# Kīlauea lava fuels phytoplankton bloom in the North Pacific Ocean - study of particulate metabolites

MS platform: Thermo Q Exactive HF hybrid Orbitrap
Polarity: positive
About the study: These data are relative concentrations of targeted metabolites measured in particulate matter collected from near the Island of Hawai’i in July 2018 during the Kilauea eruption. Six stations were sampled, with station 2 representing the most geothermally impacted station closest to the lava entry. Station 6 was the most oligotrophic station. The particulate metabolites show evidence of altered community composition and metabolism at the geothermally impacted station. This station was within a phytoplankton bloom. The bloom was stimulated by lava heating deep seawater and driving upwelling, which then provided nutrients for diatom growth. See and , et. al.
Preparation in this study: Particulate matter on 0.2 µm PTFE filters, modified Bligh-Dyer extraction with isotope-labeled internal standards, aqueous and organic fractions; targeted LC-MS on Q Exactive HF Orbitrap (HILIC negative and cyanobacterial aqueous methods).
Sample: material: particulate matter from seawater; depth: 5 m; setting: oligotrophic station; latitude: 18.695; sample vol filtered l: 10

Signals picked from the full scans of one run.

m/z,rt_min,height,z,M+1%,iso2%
296.141,5.62,6.2e4,-,-,-
141.983,5.62,5.3e4,-,-,-
94.546,5.62,1.7e5,-,-,-
656.349,5.63,4.8e4,-,-,-
111.021,5.63,5.7e5,-,-,-
182.154,5.63,3.5e4,-,-,-
156.991,5.65,2.4e5,-,-,-
124.043,5.66,1.3e5,-,-,-
209.077,5.66,7.5e4,-,-,-
249.095,5.66,1.1e5,-,-,-
95.050,5.67,6.3e5,-,-,-
111.021,5.67,5.8e5,-,-,-
245.159,5.67,3.8e4,-,-,-
190.979,5.67,4.1e4,-,-,-
99.014,5.68,4.3e4,-,-,-
102.042,5.68,3.6e4,-,-,-
120.024,5.68,2.1e5,-,-,-
371.225,5.69,3.7e4,-,-,-
222.630,5.70,5.4e4,-,-,-
172.996,5.71,4.1e4,-,-,-
188.563,5.72,2.1e5,-,-,-
95.050,5.72,5.5e5,-,-,-
111.021,5.72,5.2e5,-,-,-
297.181,5.72,3.4e4,-,-,-
168.961,5.73,5.9e4,-,-,-
149.023,5.73,2.4e5,-,-,-
156.991,5.74,2.4e5,-,-,-
101.985,5.74,9.6e4,-,-,-
141.983,5.74,5.2e4,-,-,-
180.575,5.74,3.2e4,-,-,-
111.021,5.76,5.9e5,-,-,-
95.050,5.77,5.1e5,-,-,-
156.991,5.77,2.2e5,-,-,-
197.020,5.77,3.6e4,-,-,-
102.042,5.77,3.6e4,-,-,-
229.143,5.78,3.8e4,-,-,-
99.014,5.78,3.6e4,-,-,-
156.991,5.79,2.2e5,-,-,-
102.042,5.79,3.9e4,-,-,-
158.986,5.80,1.1e5,-,-,-
111.522,5.80,4.6e4,-,-,-
149.023,5.80,2.1e5,-,-,-
141.983,5.80,5.3e4,-,-,-
220.133,5.81,3.5e4,-,-,-
111.021,5.83,5.7e5,-,-,-
218.211,5.83,7.1e4,-,-,-
158.003,5.83,5.5e5,-,-,-
156.991,5.84,2.6e5,-,-,-
102.027,5.84,4.9e4,-,-,-
94.546,5.84,1.4e5,-,-,-
479.179,5.84,3.9e4,-,-,-
149.023,5.86,2.0e5,-,-,-
181.048,5.86,6.9e4,-,-,-
123.046,5.87,1.5e5,-,-,-
111.092,5.87,3.7e4,-,-,-
207.143,5.87,6.3e4,-,-,-
213.149,5.87,3.6e4,-,-,-
188.563,5.88,1.9e5,-,-,-
141.983,5.88,5.9e4,-,-,-
222.630,5.88,5.5e4,-,-,-
111.522,5.89,5.9e4,-,-,-
156.991,5.89,2.3e5,-,-,-
158.003,5.90,5.1e5,-,-,-
95.050,5.90,4.7e5,-,-,-
141.983,5.90,5.7e4,-,-,-
149.023,5.93,2.4e5,-,-,-
297.188,5.93,1.0e5,-,-,-
201.146,5.93,6.3e4,-,-,-
111.021,5.93,5.2e5,-,-,-
94.546,5.93,1.7e5,-,-,-
111.522,5.93,5.8e4,-,-,-
95.050,5.94,4.9e5,-,-,-
188.563,5.94,2.0e5,-,-,-
102.042,5.94,4.3e4,-,-,-
99.014,5.94,3.3e4,-,-,-
222.112,5.94,1.4e5,-,-,-
156.991,5.95,2.3e5,-,-,-
90.507,5.95,3.4e4,-,-,-
442.259,5.95,2.8e5,1,25,-
94.546,5.95,1.7e5,-,-,-
111.021,5.96,5.4e5,-,-,-
95.050,5.96,4.8e5,-,-,-
453.344,5.98,2.7e5,1,27,-
156.991,5.98,2.2e5,-,-,-
475.326,5.98,1.0e5,-,-,-
227.175,5.98,5.0e4,-,-,-
111.021,5.99,5.3e5,-,-,-
188.563,5.99,2.1e5,-,-,-
153.127,5.99,3.2e4,-,-,-
156.991,6.00,2.4e5,-,-,-
102.092,6.00,8.6e4,-,-,-
95.546,6.00,3.5e4,-,-,-
95.050,6.00,4.6e5,-,-,-
94.546,6.01,1.6e5,-,-,-
220.133,6.01,4.9e4,-,-,-
141.983,6.02,5.2e4,-,-,-
412.317,6.04,6.7e4,-,-,-
183.988,6.04,6.3e4,-,-,-
111.522,6.04,4.8e4,-,-,-
141.983,6.04,5.5e4,-,-,-
